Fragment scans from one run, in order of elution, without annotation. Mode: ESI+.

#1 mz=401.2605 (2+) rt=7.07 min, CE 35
89.059	33
91.634	20
106.418	26
108.869	24
112.989	23
113.266	22
114.145	22
114.508	21
121.022	28
121.598	27
124.007	24
126.245	24
127.810	23
128.986	28
133.085	37
146.584	31
157.852	36
173.462	100
264.773	33
314.579	43
506.527	41
750.901	38

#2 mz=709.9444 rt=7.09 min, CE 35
87.041	14
87.044	35
89.060	100
120.045	11
133.086	69
177.113	38
204.964	11
412.008	14
496.273	23
637.402	11
664.457	26

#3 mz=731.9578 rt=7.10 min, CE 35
87.044	23
89.060	100
98.053	10
112.135	12
133.086	69
177.112	26
221.138	14
467.896	11

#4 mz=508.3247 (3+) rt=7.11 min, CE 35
131.748	11
132.639	11
133.085	53
137.157	11
173.454	45
173.464	100
174.465	14
177.193	12
212.951	14
221.137	22
226.560	12
240.223	13
243.151	20
352.210	15
387.811	14
491.428	25
1401.362	16

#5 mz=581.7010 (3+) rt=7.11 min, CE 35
147.347	42
147.356	66
147.364	69
147.372	42
164.711	35
173.460	100
177.111	53
186.022	30
215.611	35
219.486	37
221.136	40
254.795	37
263.173	40
282.278	79
304.393	33
315.287	34
408.574	35
500.829	39
537.534	96
1084.069	41
1259.625	40
1403.817	44

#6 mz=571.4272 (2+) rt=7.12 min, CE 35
122.249	16
123.410	16
128.272	15
133.085	100
139.168	18
146.421	21
173.461	82
176.183	19
177.111	68
221.138	30
232.178	20
233.163	25
256.465	24
300.363	22
331.362	24
399.062	22
428.760	22
657.320	26
680.902	28
776.576	28
872.227	31
1023.415	24

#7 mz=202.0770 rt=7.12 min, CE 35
75.908	3
84.035	3
149.095	4
202.077	100

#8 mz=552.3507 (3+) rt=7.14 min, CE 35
141.161	10
145.542	11
173.459	100
176.940	11
177.111	19
182.868	11
244.087	12
282.638	15
452.487	14
535.453	28
615.529	13
1213.739	17
1229.109	20

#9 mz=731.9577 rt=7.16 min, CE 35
87.044	23
89.060	100
133.086	61
177.113	17
219.962	14
233.295	13
234.164	15
292.682	14
430.085	17
449.491	16

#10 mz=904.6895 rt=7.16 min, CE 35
104.948	44
105.898	43
109.000	52
123.000	54
128.895	47
133.085	100
136.922	62
168.889	59
379.362	78
403.816	82
463.034	94
526.074	94
629.664	85
654.308	88

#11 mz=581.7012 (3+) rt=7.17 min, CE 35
158.560	18
173.458	100
173.467	29
177.111	37
200.856	20
243.149	21
299.304	21
310.556	26
466.112	20
518.802	18
537.533	24
545.925	19
570.277	18
587.373	18
637.340	24
666.230	22
692.692	18
713.905	26
780.650	18
862.189	20
975.726	20
1649.584	21

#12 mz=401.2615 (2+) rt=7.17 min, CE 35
89.059	41
103.991	19
105.552	21
115.635	19
123.718	19
125.656	22
126.754	21
133.085	56
136.951	21
143.082	19
153.736	22
156.449	22
163.938	25
169.852	28
173.461	100
197.520	27
206.299	26
282.622	27
290.124	26
291.013	27
468.789	27
725.001	26

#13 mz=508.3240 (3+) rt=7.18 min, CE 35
133.085	66
148.046	15
169.951	15
173.457	100
173.468	45
177.111	40
178.187	16
194.020	15
221.137	23
237.078	15
301.404	19
491.430	52
1172.125	20

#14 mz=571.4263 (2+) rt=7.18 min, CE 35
118.973	9
131.441	10
133.085	49
134.264	10
139.161	11
144.335	11
153.308	10
173.455	59
173.465	100
177.111	32
184.394	14
231.043	12
235.365	13
262.701	13
282.172	11
299.792	13
323.016	12
402.819	13
543.483	17
563.415	25
643.596	14
810.107	15

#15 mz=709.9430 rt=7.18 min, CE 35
84.038	10
87.044	41
89.060	100
101.937	10
105.000	11
115.119	15
133.086	87
140.910	13
142.016	12
175.097	17
177.047	11
177.113	33
221.139	26
260.166	13
402.062	11
495.268	25
496.271	38
551.337	14
552.336	26
556.433	12
608.398	21
664.459	29

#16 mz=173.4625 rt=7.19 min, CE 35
58.028	73
69.907	51
86.072	54
86.917	59
114.091	100
124.123	59
157.801	56

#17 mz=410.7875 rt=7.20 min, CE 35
71.081	40
73.019	35
95.859	42
149.081	37
338.802	100
347.420	42
365.790	44

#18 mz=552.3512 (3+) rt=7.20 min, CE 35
138.720	9
141.304	9
147.947	9
160.527	11
172.371	11
173.144	10
173.459	100
177.111	28
186.624	12
221.138	13
222.610	13
227.864	12
265.842	11
439.273	12
535.455	29
568.377	13
778.011	13

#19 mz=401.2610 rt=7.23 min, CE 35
67.065	36
70.889	32
85.035	33
89.059	100
185.993	42
219.947	35
257.820	37
306.812	42
347.769	38
352.177	35

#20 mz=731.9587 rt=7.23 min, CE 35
87.044	37
89.060	100
104.924	18
133.086	96
158.959	15
164.177	15
177.113	44
182.222	16
217.251	18
222.928	18
257.140	16
413.370	21

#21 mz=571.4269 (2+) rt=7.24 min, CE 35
133.085	100
144.802	21
151.376	19
152.759	20
173.462	48
177.111	45
193.357	20
217.933	26
222.526	21
244.418	21
246.174	21
270.450	22
349.542	27
428.761	37
513.969	23
541.189	24
675.576	25
691.963	29
709.673	26
780.055	25
807.111	24
855.494	26

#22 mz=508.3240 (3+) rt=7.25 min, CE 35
131.014	18
133.085	95
143.151	24
151.267	19
168.926	20
173.459	100
177.112	44
211.762	25
220.187	23
231.994	25
232.591	23
242.175	23
491.429	34
709.755	29
939.264	28
939.991	27
1099.551	34
1219.847	29

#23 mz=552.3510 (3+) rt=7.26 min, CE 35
159.325	11
170.534	12
173.458	100
173.467	25
177.111	33
185.245	13
189.735	12
196.901	13
221.137	15
334.616	12
336.248	12
338.528	12
342.955	13
413.655	14
419.803	15
426.931	13
506.741	15
535.456	33
646.922	15
827.507	14
1026.627	16
1273.380	14

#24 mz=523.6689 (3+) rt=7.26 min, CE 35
133.085	47
138.359	12
150.307	13
167.546	16
173.458	100
173.467	19
199.149	13
225.465	13
277.982	13
346.749	14
601.129	17
675.622	18
767.337	18
889.620	17
1242.505	16
1516.433	17

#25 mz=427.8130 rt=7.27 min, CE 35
132.951	59
190.123	54
197.077	53
230.285	48
250.822	100
269.300	58
297.347	53
338.802	63
402.125	67

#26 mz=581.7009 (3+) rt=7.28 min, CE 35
142.169	47
150.532	57
159.434	50
164.297	53
173.464	91
177.111	75
207.472	64
221.138	71
249.474	71
282.278	66
537.532	100

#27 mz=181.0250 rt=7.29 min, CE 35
59.906	9
62.929	13
63.076	8
79.955	17
79.972	9
121.977	10
122.961	22
130.083	8
139.987	100
140.990	13
163.003	15
181.025	15

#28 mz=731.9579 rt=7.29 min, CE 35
87.044	38
89.060	100
133.086	61
136.879	14
177.112	34
221.139	30
362.820	15
684.545	16

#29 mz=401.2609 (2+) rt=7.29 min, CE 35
89.059	58
133.085	62
147.345	41
147.355	63
147.363	48
147.373	51
152.275	33
165.116	36
173.460	100
214.638	37
216.959	32
234.848	41
238.295	36
243.532	49
304.475	33
362.949	38
365.721	36
402.972	38
414.154	40
461.636	41
563.993	45
722.105	39

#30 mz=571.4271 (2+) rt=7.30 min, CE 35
115.140	21
133.085	100
135.147	19
136.381	25
137.356	20
144.287	18
147.328	19
147.336	26
147.346	43
147.356	45
147.365	46
147.374	23
147.384	23
161.143	18
173.458	41
173.465	33
177.111	32
197.138	23
221.137	42
315.028	28
746.751	27
825.960	25

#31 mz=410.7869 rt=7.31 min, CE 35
65.067	88
70.104	88
110.033	93
269.899	100

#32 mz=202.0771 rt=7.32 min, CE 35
57.340	3
83.927	3
91.086	3
141.433	3
147.432	3
155.437	3
161.695	4
173.456	17
173.466	14
202.077	100

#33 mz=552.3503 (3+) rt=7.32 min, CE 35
173.461	100
177.111	28
180.792	10
183.647	10
204.389	10
221.138	25
246.965	10
283.174	12
317.322	16
324.103	11
330.179	12
331.119	14
535.454	21
762.804	15
1242.169	13
1300.907	13
1320.338	15
1354.664	13
1587.619	12

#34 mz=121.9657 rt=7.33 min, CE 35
53.095	85
53.111	95
59.227	87
65.280	93
80.051	96
88.700	82
92.705	94
93.057	100
102.321	90
105.592	91
118.519	90

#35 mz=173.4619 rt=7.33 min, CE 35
59.622	29
88.819	29
118.851	33
140.272	29
140.696	34
142.060	32
163.758	34
167.262	34
171.124	28
173.465	100

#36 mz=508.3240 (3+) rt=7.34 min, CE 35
130.224	15
133.085	65
143.650	14
173.455	47
173.464	100
177.111	53
209.496	15
220.153	17
221.138	23
286.301	18
353.215	18
366.669	17
369.816	16
491.428	37
547.384	18
586.084	18
592.520	17
809.718	18
890.084	18
1397.766	19

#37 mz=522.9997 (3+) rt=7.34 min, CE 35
133.085	53
144.278	10
144.885	10
161.806	10
163.217	10
169.279	11
173.463	100
177.111	39
207.886	11
224.104	13
240.671	14
243.150	15
384.367	13
439.802	11
473.007	13
478.180	12
505.335	11
859.170	14
970.506	13
1324.141	14
1325.173	13
1413.439	14

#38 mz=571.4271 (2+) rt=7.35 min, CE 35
108.052	8
113.786	8
122.855	8
126.924	8
133.085	43
135.305	9
139.767	9
170.065	10
173.456	100
173.466	70
177.112	17
185.730	11
188.322	12
194.941	12
352.275	13
455.552	14
458.074	14

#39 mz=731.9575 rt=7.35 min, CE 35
87.044	27
89.060	100
96.033	17
133.086	67
134.821	19
152.873	18
177.112	37

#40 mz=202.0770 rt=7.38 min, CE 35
76.010	3
77.954	3
154.138	3
202.077	100

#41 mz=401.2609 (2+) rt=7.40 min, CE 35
89.059	10
94.283	5
95.727	5
97.205	6
97.872	5
98.140	4
104.971	6
110.196	5
122.173	7
130.588	8
133.085	10
139.639	7
173.460	100
220.554	10
240.683	9
677.143	10

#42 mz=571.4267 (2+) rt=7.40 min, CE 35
116.580	15
118.203	17
124.196	19
126.214	16
129.413	20
130.053	17
133.085	85
134.088	18
153.052	20
171.917	20
173.461	100
177.111	45
251.015	23
403.025	27
427.007	24
449.331	25
483.186	26
498.717	24
520.101	35
1075.044	26

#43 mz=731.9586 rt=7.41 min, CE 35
82.034	12
87.044	33
89.060	100
133.086	41
177.112	31
199.126	16
246.097	15
254.839	15
299.369	15
317.283	18
693.346	15
712.742	15

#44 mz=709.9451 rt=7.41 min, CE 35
86.068	15
87.044	35
89.060	100
127.837	17
131.070	19
133.086	95
133.957	17
177.112	42
246.194	17
299.177	20
356.811	20
362.882	22
440.207	26
496.271	29
608.395	32
624.443	19
653.696	19
664.459	44

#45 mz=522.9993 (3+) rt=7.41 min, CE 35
133.085	76
134.305	44
147.327	43
147.343	71
147.351	88
147.360	100
147.368	80
147.375	48
157.638	44
173.462	99
177.111	48
180.651	45
221.137	50
228.002	47
252.032	46
275.793	45
416.098	52
657.011	58
720.379	50
913.814	48
1286.048	55
1329.331	55

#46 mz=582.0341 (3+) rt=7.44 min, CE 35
168.107	11
173.457	100
173.466	50
177.111	13
180.015	12
200.644	14
221.137	18
222.050	12
250.212	13
282.278	24
299.304	15
309.251	12
352.615	13
447.823	17
537.532	41
549.967	13
703.928	15
829.300	15
912.219	15
1024.522	14
1227.867	14
1358.706	16

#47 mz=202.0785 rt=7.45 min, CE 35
60.954	3
75.106	3
83.949	3
102.091	4
202.077	100

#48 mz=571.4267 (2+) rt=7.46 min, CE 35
112.228	6
115.747	6
117.904	7
121.417	6
133.085	43
134.654	7
138.865	6
141.216	7
173.459	100
177.111	13
196.232	8
310.403	12
424.875	11
533.989	10
561.134	9
563.705	10
727.713	9
1048.279	11

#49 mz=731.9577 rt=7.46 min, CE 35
86.117	16
87.044	28
89.060	100
95.089	15
133.086	41
142.027	15
177.112	22
245.786	16
339.925	18
425.729	18
455.739	18
535.753	18
665.530	15

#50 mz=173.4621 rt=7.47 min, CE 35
51.615	38
54.375	35
70.348	34
71.997	32
77.018	41
80.539	36
128.081	41
138.206	33
151.779	35
173.460	100

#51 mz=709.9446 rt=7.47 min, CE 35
87.044	25
89.060	100
96.861	12
122.071	10
133.086	74
137.051	10
177.112	29
221.139	15
303.712	11
318.729	12
377.119	11
447.066	13
477.899	12
495.266	12
496.272	24
608.396	15
634.629	10
664.458	27
699.992	12

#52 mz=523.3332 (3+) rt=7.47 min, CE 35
133.085	100
147.320	32
147.348	46
147.358	75
147.365	48
147.376	31
173.456	39
173.463	53
177.111	75
187.739	30
189.584	33
201.996	35
283.175	45
285.656	32
290.997	45
296.691	36
334.746	38
380.471	35
400.417	36
515.040	38
648.799	40
1167.844	41

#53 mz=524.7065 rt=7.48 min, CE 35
89.059	100
95.877	30
133.085	32
148.959	29
418.948	33
427.480	33

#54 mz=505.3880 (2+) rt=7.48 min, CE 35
99.831	5
108.749	6
109.615	5
111.992	6
124.552	5
124.717	5
129.197	6
133.085	37
152.517	7
173.462	100
177.111	16
179.465	7
204.850	7
225.068	7
236.561	8
239.732	7
246.422	8
288.850	8
338.552	9
362.221	14
419.534	8
497.226	8

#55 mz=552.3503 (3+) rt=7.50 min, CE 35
147.228	12
149.406	12
166.467	12
173.459	100
177.111	28
180.107	15
180.839	14
198.008	13
205.052	14
221.137	25
270.260	15
281.579	13
282.576	15
297.637	15
324.300	15
365.335	18
371.383	17
410.995	17
535.454	17
645.806	20
823.966	18
1128.949	21

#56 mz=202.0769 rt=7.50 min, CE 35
86.096	4
102.091	4
167.987	3
202.077	100

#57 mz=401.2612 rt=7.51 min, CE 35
75.979	49
89.059	85
109.990	49
133.085	100
141.165	52
175.218	58
206.788	47
239.995	47
277.820	56
315.228	53
363.988	49

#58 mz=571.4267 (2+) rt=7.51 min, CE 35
110.353	13
133.085	48
138.354	11
170.174	11
173.457	100
173.467	36
177.111	21
177.221	11
180.667	11
190.742	11
206.286	12
221.138	13
309.606	14
348.025	14
446.502	15
567.206	14
613.859	12
643.316	14
773.835	14
799.937	15
813.403	16
932.994	13

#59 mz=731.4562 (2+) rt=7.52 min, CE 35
133.085	71
140.821	11
143.253	12
145.086	12
149.742	11
173.456	89
173.465	100
177.111	14
205.116	15
309.629	16
334.984	15
418.686	15
449.993	14
562.701	15
655.062	17
697.305	16
840.604	15
1011.206	18

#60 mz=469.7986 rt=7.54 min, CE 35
88.866	73
89.059	100
105.069	74
119.899	72
373.160	70

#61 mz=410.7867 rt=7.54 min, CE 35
69.908	78
102.893	81
158.035	69
187.215	72
256.222	83
297.793	82
338.802	100

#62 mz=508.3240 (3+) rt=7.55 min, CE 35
131.593	20
133.085	100
140.622	23
147.345	40
147.355	54
147.364	48
147.373	34
147.382	20
156.263	25
158.695	28
166.388	26
173.458	44
173.465	32
177.111	45
185.004	24
221.138	32
229.650	26
464.325	29
491.431	46
987.582	31
1152.587	36

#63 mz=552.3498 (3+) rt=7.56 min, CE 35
147.336	28
147.346	51
147.354	62
147.364	60
147.372	37
153.146	29
173.462	64
176.881	30
177.111	77
200.685	31
221.137	37
251.806	33
262.978	35
327.984	38
386.475	37
535.454	100
970.204	40
1474.481	49
1655.407	45

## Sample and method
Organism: Homo sapiens
Acquired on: Obitrap ID-X Tribrid
Study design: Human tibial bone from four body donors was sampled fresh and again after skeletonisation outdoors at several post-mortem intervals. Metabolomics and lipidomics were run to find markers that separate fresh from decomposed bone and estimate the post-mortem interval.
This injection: clinical group: deceased body donor; decomposition stage: Skeletonised; material: tibial bone; method: HILIC, positive ESI, metabolomics; time: 219 days post-mortem
Dataset: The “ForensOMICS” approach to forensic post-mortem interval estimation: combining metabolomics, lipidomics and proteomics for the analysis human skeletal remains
